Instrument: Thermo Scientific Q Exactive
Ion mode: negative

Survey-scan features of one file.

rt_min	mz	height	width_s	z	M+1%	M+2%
17.10	387.266	8.0e4	3	-	-	-
17.10	98.975	3.0e5	10	-	-	-
17.10	518.931	2.0e5	10	-	-	-
17.10	246.858	1.7e5	9	-	-	-
17.10	140.989	1.1e5	4	-	-	-
17.11	528.932	2.1e5	8	-	-	-
17.11	592.947	2.1e5	9	-	-	-
17.11	454.945	1.6e5	6	-	-	-
17.11	136.991	1.5e5	7	-	-	-
17.11	370.981	1.1e5	4	-	-	-
17.11	261.979	1.1e5	9	-	-	-
17.11	126.956	8.7e4	7	-	-	-
17.12	248.985	2.6e5	7	-	-	-
17.12	552.928	1.4e5	3	-	-	-
17.12	720.894	1.4e5	4	-	-	-
17.12	203.033	1.2e5	7	-	-	-
17.12	369.972	1.2e5	7	-	-	-
17.12	470.925	9.3e4	9	-	-	-
17.13	166.994	3.0e5	35	-	-	-
17.13	512.958	2.8e5	4	-	-	-
17.13	606.942	2.8e5	10	-	-	-
17.13	552.026	1.9e5	5	-	-	-
17.13	340.990	1.8e5	21	-	-	-
17.13	329.980	1.5e5	12	-	-	-
17.13	156.005	1.4e5	74	-	-	-
17.13	74.024	1.2e5	12	-	-	-
17.13	533.978	1.0e5	6	-	-	-
17.13	518.967	9.8e4	6	-	-	-
17.13	97.000	5.0e4	2	-	-	-
17.14	696.932	4.1e5	9	-	-	-
17.14	630.961	4.1e5	11	-	-	-
17.14	553.960	2.9e5	4	-	-	-
17.14	330.989	2.9e5	12	-	-	-
17.14	412.967	2.8e5	16	-	-	-
17.14	662.910	2.8e5	4	-	-	-
17.14	778.936	2.6e5	8	-	-	-
17.14	674.951	2.0e5	19	-	-	-
17.14	565.941	1.8e5	4	-	-	-
17.14	247.104	1.6e5	11	-	-	-
17.14	517.452	1.6e5	5	-	-	-
17.14	860.939	1.5e5	6	-	-	-
17.14	646.877	1.4e5	4	-	-	-
17.14	476.451	1.1e5	4	-	-	-
17.14	127.047	8.3e4	7	-	-	-
17.15	712.964	3.4e5	11	-	-	-
17.15	573.956	2.1e5	11	-	-	-
17.15	532.955	1.9e5	7	-	-	-
17.15	451.975	1.8e5	6	-	-	-
17.15	365.964	1.5e5	8	-	-	-
17.15	264.008	1.5e5	5	-	-	-
17.15	578.952	1.4e5	8	-	-	-
17.15	487.001	1.3e5	8	-	-	-
17.15	90.028	8.9e4	6	-	-	-
17.15	505.973	5.7e4	4	-	-	-
17.16	180.931	3.1e5	8	-	-	-
17.16	594.961	2.8e5	24	-	-	-
17.16	411.983	2.6e5	15	-	-	-
17.16	507.927	2.0e5	4	-	-	-
17.16	682.938	2.0e5	11	-	-	-
17.16	151.061	1.4e5	90	-	-	-
17.16	728.881	1.3e5	7	-	-	-
17.16	642.981	1.1e5	4	-	-	-
17.16	802.897	1.0e5	10	-	-	-
17.16	900.930	5.9e4	6	-	-	-
17.17	533.986	3.3e5	8	-	-	-
17.17	495.947	2.8e5	13	-	-	-
17.17	422.968	2.2e5	7	-	-	-
17.17	82.003	2.0e5	3	-	-	-
17.17	227.005	1.9e5	8	-	-	-
17.18	181.088	2.8e5	5	-	-	-
17.19	263.148	2.7e5	22	-	-	-
17.19	688.946	2.5e5	10	-	-	-
17.19	763.962	1.9e5	6	-	-	-
17.19	138.988	1.5e5	5	-	-	-
17.19	283.961	1.4e5	15	-	-	-
17.19	693.439	1.1e5	5	-	-	-
17.20	493.985	3.0e5	17	-	-	-
17.20	606.999	2.0e5	4	-	-	-
17.20	534.983	1.9e5	10	-	-	-
17.20	744.912	1.8e5	14	-	-	-
17.20	92.034	1.4e5	4	-	-	-
17.21	451.983	4.2e5	21	-	-	-
17.21	754.975	3.8e5	25	-	-	-
17.21	659.953	3.7e5	5	-	-	-
17.21	517.955	3.0e5	6	-	-	-
17.21	120.017	2.9e5	9	-	-	-
17.21	221.031	1.5e5	3	-	-	-
17.21	604.958	1.3e5	3	-	-	-
17.21	696.961	1.1e5	4	-	-	-
17.22	475.951	3.4e5	13	-	-	-
17.22	741.005	2.4e5	4	-	-	-
17.22	729.947	2.3e5	4	-	-	-
17.22	236.065	2.2e5	4	-	-	-
17.22	600.934	1.9e5	10	-	-	-
17.22	265.075	1.5e5	7	-	-	-
17.22	650.990	1.1e5	5	-	-	-
17.22	292.003	6.4e4	2	-	-	-
17.23	569.934	3.7e5	8	-	-	-
17.23	794.967	1.6e5	10	-	-	-
17.23	846.944	1.3e5	3	-	-	-
17.24	442.964	3.1e5	8	-	-	-
17.24	225.995	2.1e5	8	-	-	-
17.24	328.001	1.7e5	5	-	-	-
17.24	101.011	1.5e5	19	-	-	-
17.24	823.982	1.5e5	5	-	-	-
17.24	513.488	4.0e5	3	-	-	-
17.24	536.948	3.0e5	12	-	-	-
17.24	804.951	2.2e5	3	-	-	-
17.24	826.914	2.1e5	10	-	-	-
17.24	645.959	2.0e5	3	-	-	-
17.24	546.962	1.9e5	3	-	-	-
17.24	734.441	1.6e5	10	-	-	-
17.24	362.982	1.3e5	4	-	-	-
17.24	648.974	1.2e5	3	-	-	-
17.24	522.954	1.1e5	4	-	-	-
17.25	568.986	2.5e5	17	-	-	-
17.25	171.027	2.3e5	22	-	-	-
17.25	180.042	2.2e5	13	-	-	-
17.25	262.878	2.2e5	19	-	-	-
17.25	763.950	2.2e5	5	-	-	-
17.25	264.008	1.7e5	2	-	-	-
17.25	141.235	1.6e5	6	-	-	-
17.25	141.124	1.3e5	13	-	-	-
17.26	82.003	2.0e5	9	-	-	-
17.26	197.049	1.9e5	7	-	-	-
17.26	140.982	1.8e5	17	-	-	-
17.26	140.799	1.8e5	16	-	-	-
17.26	307.998	1.7e5	4	-	-	-
17.26	411.254	1.4e5	21	-	-	-
17.27	836.977	3.7e5	8	-	-	-
17.27	742.959	2.7e5	13	-	-	-
17.27	541.966	2.2e5	3	-	-	-
17.27	389.006	2.0e5	22	-	-	-
17.27	741.983	2.0e5	11	-	-	-
17.27	245.997	1.9e5	11	-	-	-
17.27	968.467	1.6e5	3	-	-	-
17.27	568.010	1.6e5	3	-	-	-
17.27	137.028	1.2e5	12	-	-	-
17.28	733.941	3.6e5	15	-	-	-
17.28	563.956	1.7e5	4	-	-	-
17.28	430.984	1.5e5	12	-	-	-
17.28	212.091	1.4e5	16	-	-	-
17.28	484.467	1.3e5	7	-	-	-
17.28	223.916	1.0e5	6	-	-	-
17.29	950.928	3.6e5	11	-	-	-
17.29	478.975	3.0e5	16	-	-	-
17.29	602.977	2.9e5	7	-	-	-
17.29	671.933	2.0e5	10	-	-	-
17.29	575.987	1.8e5	6	-	-	-
17.29	427.301	1.7e5	16	-	-	-
17.29	614.958	1.7e5	6	-	-	-
17.30	345.221	3.4e5	21	-	-	-
17.30	587.977	3.3e5	12	-	-	-
17.30	636.994	2.6e5	12	-	-	-
17.30	827.923	2.3e5	4	-	-	-
17.30	226.028	1.8e5	5	-	-	-
17.30	292.003	1.6e5	2	-	-	-
17.30	604.958	1.6e5	3	-	-	-
17.30	181.035	1.4e5	4	-	-	-
17.31	525.469	2.7e5	15	-	-	-
17.31	857.445	2.4e5	18	-	-	-
17.31	346.011	2.2e5	24	-	-	-
17.31	561.975	2.2e5	12	-	-	-
17.31	660.955	2.0e5	10	-	-	-
17.31	115.070	2.0e5	4	-	-	-
17.31	225.027	1.9e5	14	-	-	-
17.31	131.091	1.8e5	9	-	-	-
17.31	546.963	1.7e5	4	-	-	-
17.31	852.952	1.3e5	6	-	-	-
17.32	676.994	4.1e5	10	-	-	-
17.32	692.939	3.9e5	11	2	42	-
17.32	710.982	3.5e5	11	-	-	-
17.32	676.966	3.5e5	4	2	45	-
17.32	396.972	3.1e5	17	-	-	-
17.32	603.972	3.0e5	5	-	-	-
17.32	782.958	3.0e5	10	-	-	-
17.32	659.980	2.6e5	12	-	-	-
17.32	824.962	1.9e5	7	-	-	-
17.32	492.006	1.7e5	11	-	-	-
17.32	307.998	1.6e5	3	-	-	-
17.32	770.949	1.6e5	19	-	-	-
17.33	616.998	3.5e5	12	-	-	-
17.33	717.967	2.9e5	15	-	-	-
17.33	610.936	2.9e5	9	-	-	-
17.33	521.967	2.9e5	8	-	-	-
17.33	833.986	2.8e5	4	-	-	-
17.33	809.523	2.4e5	8	-	-	-
17.33	863.004	2.4e5	6	-	-	-
17.33	918.979	2.3e5	10	-	-	-
17.33	428.014	2.2e5	25	-	-	-
17.33	686.962	2.1e5	4	-	-	-
17.33	180.038	1.9e5	11	-	-	-
17.33	505.973	1.8e5	7	-	-	-
17.33	724.984	1.7e5	7	-	-	-
17.33	811.979	1.3e5	7	-	-	-
17.33	493.340	8.1e4	5	-	-	-
17.33	636.464	7.9e4	6	-	-	-
17.34	714.956	3.2e5	12	-	-	-
17.34	727.963	2.0e5	4	-	-	-
17.34	623.970	1.9e5	8	-	-	-
